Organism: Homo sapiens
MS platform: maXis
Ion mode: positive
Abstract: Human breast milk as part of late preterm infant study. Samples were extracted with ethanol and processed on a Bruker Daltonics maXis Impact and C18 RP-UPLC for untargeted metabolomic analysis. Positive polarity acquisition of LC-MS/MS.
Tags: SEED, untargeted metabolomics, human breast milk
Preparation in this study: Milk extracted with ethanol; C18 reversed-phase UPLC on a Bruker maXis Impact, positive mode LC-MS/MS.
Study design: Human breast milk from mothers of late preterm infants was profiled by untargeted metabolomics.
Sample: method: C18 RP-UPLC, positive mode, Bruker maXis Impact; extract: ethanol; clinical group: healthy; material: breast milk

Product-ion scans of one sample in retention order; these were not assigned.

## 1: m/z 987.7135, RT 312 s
m/z  INTENSITY
70.0675  16
86.0953  17
101.0719  18
110.0704  17
129.1046  14
169.1332  14
183.1490  59
198.1214  14
211.1437  40
217.1339  17
226.1184  100
226.1530  16
227.1211  16
242.1524  13
323.1698  43
327.1672  14
354.1765  23
365.2087  15
388.1648  13
436.2545  32
438.2570  15
453.2469  17
470.2479  17
507.2298  17
511.2865  20
527.3225  13
583.8366  23
584.3335  17
598.3024  17
624.3749  31
640.3784  43
640.8793  19
697.3779  17
753.4404  16
889.5287  13
956.0449  13

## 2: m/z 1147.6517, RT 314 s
m/z  INTENSITY
115.0854  14
155.1183  34
169.1315  13
183.1489  50
197.1285  21
198.1248  19
203.1219  49
211.1441  35
226.1195  100
227.1257  13
231.1164  22
309.1578  14
310.2137  14
323.1721  31
325.1837  13
327.1692  22
339.1998  21
354.1788  21
418.7644  15
426.2352  17
436.2569  58
437.2586  14
453.2464  23
470.2450  21
511.2903  25
572.3305  18
598.3071  20
624.3740  33
625.3784  18
697.3688  26
784.9529  15
890.0311  13
1059.6233  21
1060.6276  17
1143.6493  26
1144.6483  18

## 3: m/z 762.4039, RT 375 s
m/z  INTENSITY
122.0598  14
134.0573  4
140.0698  8
152.0719  24
184.0716  5
188.0920  13
206.0998  5
220.0352  6
276.0647  10
294.0738  4
350.1487  4
438.2970  13
516.3077  100
517.3126  31
518.3138  6
519.3252  4
528.3103  4
546.3196  24
547.3232  7
564.3282  10
565.3327  4
726.3988  5
762.4020  5

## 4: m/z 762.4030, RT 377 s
m/z  INTENSITY
122.0628  7
140.0737  9
152.0717  10
184.0752  8
220.0368  14
276.0612  12
294.0740  4
438.3104  7
498.2983  8
516.3083  100
517.3124  30
518.3345  7
546.3142  9
547.3242  6
564.3228  6
726.3857  8

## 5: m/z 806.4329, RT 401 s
m/z  INTENSITY
140.0697  9
152.0687  13
188.0916  5
220.0363  8
324.0916  4
341.3048  81
342.3086  15
482.3235  5
542.3290  15
543.3228  6
560.3372  100
561.3391  24
562.3348  8
590.3467  17
591.3390  4
608.3514  11
609.3480  4
626.3621  5
644.0132  5
788.4207  7
789.4208  5
806.4272  11

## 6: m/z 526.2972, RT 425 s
m/z  INTENSITY
124.9381  5
167.9794  24
184.0757  16
185.9910  9
341.3064  9
342.3057  4
465.2368  100
466.2415  20
467.2353  5
483.2469  12

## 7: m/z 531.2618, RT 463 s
m/z  INTENSITY
375.1750  12
431.2299  6
487.2995  5
489.2927  5
531.2618  100

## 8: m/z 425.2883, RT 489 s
m/z  INTENSITY
365.1071  11
425.2879  100

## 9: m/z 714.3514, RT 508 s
m/z  INTENSITY
133.0875  12
184.0685  6
207.0981  5
577.5255  8
714.3490  100

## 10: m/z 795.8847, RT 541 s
m/z  INTENSITY
133.0854  5
144.0782  8
163.0798  4
184.0742  18
651.5410  4
795.8842  100

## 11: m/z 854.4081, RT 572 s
m/z  INTENSITY
89.0588  4
133.0839  5
365.1059  4
854.4061  100

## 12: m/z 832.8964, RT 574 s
m/z  INTENSITY
133.0878  4
184.0742  8
832.8951  100

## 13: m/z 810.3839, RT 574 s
m/z  INTENSITY
89.0618  3
119.0534  3
133.0854  4
163.0782  3
177.1134  3
184.0734  49
810.3790  100

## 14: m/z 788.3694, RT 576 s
m/z  INTENSITY
89.0611  5
119.0531  3
133.0857  4
147.0440  2
163.0790  2
177.1151  2
184.0730  66
185.0721  3
605.5539  5
617.5122  6
618.5229  2
619.5237  2
651.5322  3
786.5327  4
786.5767  3
788.3659  100

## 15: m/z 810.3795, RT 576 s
m/z  INTENSITY
89.0599  8
184.0729  100
185.0756  6
643.5174  6
810.3784  85

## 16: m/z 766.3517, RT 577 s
m/z  INTENSITY
89.0593  2
119.0520  4
133.0861  4
147.0488  2
164.0086  2
184.0719  2
627.5290  5
766.3549  100

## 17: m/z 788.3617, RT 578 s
m/z  INTENSITY
184.0734  100
185.0708  5
605.5494  8
617.5124  15
618.5112  10
651.5319  9
786.5367  5
788.3671  43

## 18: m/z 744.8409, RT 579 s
m/z  INTENSITY
89.0609  2
119.0529  2
133.0899  3
163.0837  2
167.0528  2
184.0739  7
306.2504  2
339.2923  2
341.3030  3
601.5192  15
602.5244  12
603.5346  24
604.5453  12
605.5340  2
703.4661  2
744.8397  100

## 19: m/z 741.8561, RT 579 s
m/z  INTENSITY
133.0862  16
184.0717  25
306.2732  17
337.2699  16
601.5194  78
602.5262  40
603.5333  100
604.5447  29

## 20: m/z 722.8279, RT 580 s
m/z  INTENSITY
89.0587  3
133.0837  3
147.0467  3
163.0762  2
164.0114  3
184.0739  5
279.2662  5
361.2759  12
362.2806  4
364.2740  3
583.4965  3
679.4659  5
722.8293  100

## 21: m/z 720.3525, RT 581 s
m/z  INTENSITY
133.0835  28
164.0062  41
184.0749  77
279.2729  38
361.2763  100
679.4650  50

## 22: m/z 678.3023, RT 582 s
m/z  INTENSITY
133.0867  4
184.0736  44
185.0793  5
678.3015  100

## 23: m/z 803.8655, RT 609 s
m/z  INTENSITY
133.0825  5
803.8645  100

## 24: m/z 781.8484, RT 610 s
m/z  INTENSITY
781.3520  100
781.7388  4
781.8479  86

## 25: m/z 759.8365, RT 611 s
m/z  INTENSITY
89.0618  2
133.0871  3
759.8375  100

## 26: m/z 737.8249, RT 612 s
m/z  INTENSITY
133.0867  3
737.8268  100

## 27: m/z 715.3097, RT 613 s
m/z  INTENSITY
133.0873  5
715.3110  100

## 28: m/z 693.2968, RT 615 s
m/z  INTENSITY
190.8998  8
693.2969  100

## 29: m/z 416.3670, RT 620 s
m/z  INTENSITY
123.0816  7
135.0836  3
150.0673  21
151.0757  100
152.0808  19
163.0737  6
164.0848  3
177.0876  6
191.1045  24
416.3658  48

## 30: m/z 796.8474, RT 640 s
m/z  INTENSITY
796.3458  87
796.7674  5
796.8488  100
797.2583  6
797.3452  82
